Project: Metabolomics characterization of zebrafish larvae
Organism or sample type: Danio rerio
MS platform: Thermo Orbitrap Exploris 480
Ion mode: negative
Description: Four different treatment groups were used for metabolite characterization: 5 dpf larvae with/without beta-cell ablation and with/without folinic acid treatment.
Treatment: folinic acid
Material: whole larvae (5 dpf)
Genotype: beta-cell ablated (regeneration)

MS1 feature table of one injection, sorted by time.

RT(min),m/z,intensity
2.49,505.187,2.5e5
2.49,272.060,2.4e5
2.49,343.213,1.8e5
2.49,211.055,1.7e5
2.49,363.992,1.3e5
2.49,373.187,1.1e5
2.49,255.242,7.6e4
2.49,121.016,7.1e4
2.49,145.959,6.7e4
2.49,283.155,6.5e4
2.49,461.275,6.1e4
2.49,139.897,5.9e4
2.50,189.007,3.0e5
2.50,92.051,2.2e5
2.50,215.165,2.0e5
2.50,163.986,1.9e5
2.50,770.626,1.3e5
2.50,284.035,8.5e4
2.50,244.985,7.3e4
2.52,271.192,3.5e5
2.52,302.070,2.5e5
2.52,173.118,2.3e5
2.52,230.983,1.6e5
2.52,360.149,1.3e5
2.52,317.160,8.7e4
2.52,782.497,6.7e4
2.52,96.960,6.2e4
2.53,168.103,2.9e5
2.53,291.110,1.2e5
2.53,288.128,1.1e5
2.53,136.863,6.5e4
2.54,435.305,4.5e5
2.54,211.098,3.2e5
2.54,329.176,1.1e5
2.54,425.167,1.1e5
2.54,306.102,8.8e4
2.54,322.978,8.1e4
2.54,297.153,6.5e4
2.55,356.074,4.6e5
2.55,362.172,3.3e5
